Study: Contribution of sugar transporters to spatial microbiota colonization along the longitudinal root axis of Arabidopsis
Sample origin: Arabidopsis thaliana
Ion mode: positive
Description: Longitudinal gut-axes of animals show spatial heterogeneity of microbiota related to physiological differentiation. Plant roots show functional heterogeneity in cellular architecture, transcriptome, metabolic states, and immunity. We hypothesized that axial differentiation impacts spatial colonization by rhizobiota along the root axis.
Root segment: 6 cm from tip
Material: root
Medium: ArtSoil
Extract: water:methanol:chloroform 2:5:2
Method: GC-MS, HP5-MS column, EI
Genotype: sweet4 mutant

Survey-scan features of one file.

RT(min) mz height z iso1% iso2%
6.66 136.0 1.7e4 1 11 2
6.68 187.1 5.8e4 1 16 5
6.68 103.0 3.9e4 1 11 -
6.69 116.1 1.7e5 1 13 5
6.70 71.1 1.7e4 - - -
6.87 102.1 5.8e4 - - -
6.88 169.1 4.5e4 1 11 -
6.88 154.1 3.9e4 - - -
6.88 83.1 3.7e4 1 10 -
6.88 97.1 3.7e4 1 14 6
6.88 87.1 2.0e4 - - -
6.88 126.0 1.6e4 - - -
6.88 82.1 1.4e4 - - -
6.88 96.1 1.4e4 - - -
6.89 139.1 1.7e4 - - -
6.92 281.0 3.4e4 1 30 19
6.95 169.1 4.3e4 1 12 -
6.95 154.1 4.1e4 1 11 -
6.95 83.1 4.0e4 - - -
6.95 97.1 3.5e4 1 15 -
6.95 87.1 1.9e4 - - -
6.95 126.0 1.6e4 - - -
6.95 82.1 1.5e4 - - -
6.95 139.1 1.5e4 - - -
7.00 84.1 7.5e4 1 11 -
7.00 183.1 3.8e4 - - -
7.00 265.1 5.9e4 1 17 6
7.00 226.1 4.2e4 1 15 5
7.00 142.1 2.1e4 - - -
7.00 211.1 2.1e4 - - -
7.08 152.0 6.2e4 1 14 5
7.08 167.1 2.3e4 1 18 6
7.13 147.1 4.3e6 1 18 9
7.13 73.1 2.4e6 1 10 10
7.13 133.0 1.5e6 1 16 8
7.13 220.1 1.2e6 1 19 9
7.13 235.1 1.2e6 1 20 9
7.13 146.1 6.3e5 - - -
7.13 160.0 4.0e5 1 15 23
7.13 86.0 3.3e5 1 13 15
7.13 72.1 2.7e5 - - -
7.13 131.0 2.6e5 - - -
7.13 100.0 2.5e5 1 13 22
7.13 89.0 2.4e5 1 9 5
7.13 103.0 2.2e5 1 13 15
7.13 205.1 1.9e5 1 18 9
7.13 190.1 1.9e5 1 19 9
7.13 174.0 1.3e5 - - -
7.13 117.0 9.4e4 - - -
7.13 132.0 9.2e4 - - -
7.13 119.0 8.2e4 1 15 8
7.13 163.0 7.6e4 1 21 9
7.13 70.0 6.0e4 - - -
7.13 130.0 5.3e4 - - -
7.13 115.0 4.2e4 - - -
7.13 66.0 3.5e4 - - -
7.13 118.0 3.5e4 - - -
7.13 175.0 3.0e4 - - -
7.13 116.0 3.0e4 - - -
7.13 144.0 2.5e4 - - -
7.13 61.0 2.4e4 1 6 -
7.13 71.1 2.2e4 - - -
7.13 188.0 1.7e4 - - -
7.13 176.0 1.7e4 - - -
7.13 158.0 1.7e4 - - -
7.16 355.1 2.8e4 1 38 25
7.16 267.0 2.2e4 1 26 18
7.16 155.0 2.5e4 1 18 19
7.17 142.0 1.8e4 - - -
7.21 71.1 1.7e4 - - -
7.28 86.1 5.5e4 1 9 -
7.47 180.1 2.8e4 1 19 6
7.52 70.1 2.1e4 - - -
7.52 281.0 1.6e5 1 29 17
7.52 207.0 1.8e4 1 21 12
7.52 265.0 1.5e4 - - -
7.52 369.1 5.9e4 1 40 24
7.52 86.1 5.4e4 1 10 -
7.56 133.0 1.4e4 - - -
7.57 241.0 1.2e5 1 17 9
7.57 163.0 1.8e4 1 15 12
7.68 103.0 2.0e4 - - -
7.68 132.1 6.9e5 1 12 -
7.68 73.1 4.2e5 1 10 -
7.68 89.0 8.4e4 1 11 7
7.68 102.0 2.6e4 - - -
7.68 86.0 1.5e4 - - -
7.69 211.0 1.8e4 1 16 10
7.74 71.1 1.6e5 - - -
7.74 85.1 1.1e5 1 7 -
7.74 70.1 3.5e4 - - -
7.74 170.2 2.9e4 1 14 -
7.74 84.1 2.6e4 - - -
7.74 99.1 2.5e4 - - -
7.74 98.1 2.4e4 - - -
7.74 113.1 1.9e4 1 11 -
7.74 112.1 1.8e4 - - -
7.74 126.1 1.5e4 - - -
7.89 71.1 2.0e4 - - -
7.93 228.0 2.7e5 1 13 4
